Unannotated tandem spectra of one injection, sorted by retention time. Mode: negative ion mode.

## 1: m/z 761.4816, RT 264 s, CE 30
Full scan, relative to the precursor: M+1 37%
59.0146 4
176.0930 100
293.1707 8

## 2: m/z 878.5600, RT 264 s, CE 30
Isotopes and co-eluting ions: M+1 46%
176.0917 100
293.1722 50
410.2532 7
527.3245 8

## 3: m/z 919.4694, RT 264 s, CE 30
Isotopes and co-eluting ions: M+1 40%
217.0002 100
334.0707 41
568.2325 23

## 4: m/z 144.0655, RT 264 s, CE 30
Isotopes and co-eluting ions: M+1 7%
42.0016 100

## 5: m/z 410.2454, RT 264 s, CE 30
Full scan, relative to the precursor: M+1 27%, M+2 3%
59.0147 100
176.0789 7
176.0958 9

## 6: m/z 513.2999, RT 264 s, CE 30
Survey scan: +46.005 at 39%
162.0805 100

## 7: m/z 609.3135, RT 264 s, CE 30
141.0141 100
374.9928 58

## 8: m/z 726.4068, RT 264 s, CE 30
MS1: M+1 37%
59.0141 5
141.0141 100
258.0921 10

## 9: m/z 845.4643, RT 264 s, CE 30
142.9965 100

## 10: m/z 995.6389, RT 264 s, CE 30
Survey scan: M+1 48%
176.0902 55
293.1693 46
410.2509 18
527.3245 100
644.4028 22
644.4135 16

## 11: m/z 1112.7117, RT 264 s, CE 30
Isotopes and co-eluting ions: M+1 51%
293.1703 33
527.3234 100
642.3508 27
644.3896 11
644.4156 43
644.4581 5
761.4507 6
761.4855 29
761.5184 12

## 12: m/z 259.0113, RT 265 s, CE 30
59.0150 100

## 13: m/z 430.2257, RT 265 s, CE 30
288.0959 100

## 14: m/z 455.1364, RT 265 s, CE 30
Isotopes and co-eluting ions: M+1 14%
89.0271 47
101.0238 51
129.0208 100
279.0772 42

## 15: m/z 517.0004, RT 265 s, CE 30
201.0250 26
217.0049 100
374.9812 44

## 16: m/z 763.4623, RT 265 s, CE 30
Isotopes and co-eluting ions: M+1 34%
59.0135 8
60.9931 13
176.0933 11
178.0688 100
295.1423 42
295.1606 9

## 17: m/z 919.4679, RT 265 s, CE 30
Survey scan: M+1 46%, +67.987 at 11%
217.0018 100
334.0777 53
334.0991 12

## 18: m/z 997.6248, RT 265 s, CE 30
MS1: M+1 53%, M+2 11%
178.0707 100
295.1426 88
529.3015 69
646.3851 30

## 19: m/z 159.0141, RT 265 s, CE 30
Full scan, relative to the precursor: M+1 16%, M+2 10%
59.0142 100
97.0302 12

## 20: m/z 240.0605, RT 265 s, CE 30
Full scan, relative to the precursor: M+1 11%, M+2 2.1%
42.0007 100
58.0308 10
81.0461 35
97.0447 38
125.0372 86
141.0312 15
161.9568 65

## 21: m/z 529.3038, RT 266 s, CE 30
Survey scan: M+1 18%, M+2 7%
60.9920 100
177.0971 10
178.0676 31

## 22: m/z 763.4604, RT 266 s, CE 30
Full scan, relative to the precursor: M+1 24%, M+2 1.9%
178.0728 100

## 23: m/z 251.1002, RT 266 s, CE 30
65.9959 100
126.0562 35
130.0835 35

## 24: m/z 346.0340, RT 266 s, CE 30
59.0139 45
130.0919 100
203.0172 62

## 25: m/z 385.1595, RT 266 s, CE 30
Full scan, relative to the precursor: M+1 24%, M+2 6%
101.0281 11
147.0451 39
164.0719 100

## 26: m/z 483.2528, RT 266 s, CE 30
113.0377 6
152.0715 7
325.1833 19
439.2271 100

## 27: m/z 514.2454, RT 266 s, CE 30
440.2253 41
470.2059 42
470.2181 100
470.2349 32
514.2531 44

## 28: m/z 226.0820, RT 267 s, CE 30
41.9973 5
59.0103 11
109.0428 25
127.0524 12
128.0389 9
130.0847 100
137.0772 5
145.0607 22

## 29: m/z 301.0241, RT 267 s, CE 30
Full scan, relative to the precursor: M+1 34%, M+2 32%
59.0149 37
115.0283 18
141.0037 5
157.0337 21
159.0144 100
201.0181 22
201.0264 13
241.0088 7

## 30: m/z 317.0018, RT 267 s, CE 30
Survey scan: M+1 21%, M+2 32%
59.0146 68
115.0244 43
140.9987 9
159.0173 100
173.0070 14
173.0148 5
173.0291 14
174.9839 14
196.9292 15
217.0040 90

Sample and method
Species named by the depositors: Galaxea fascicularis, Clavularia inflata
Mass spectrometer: ABI Sciex 6600 TripleTOF
Method: HILIC, negative mode
Material: whole coral holobiont
Treatment: control (27 °C)
Time: 72 h
This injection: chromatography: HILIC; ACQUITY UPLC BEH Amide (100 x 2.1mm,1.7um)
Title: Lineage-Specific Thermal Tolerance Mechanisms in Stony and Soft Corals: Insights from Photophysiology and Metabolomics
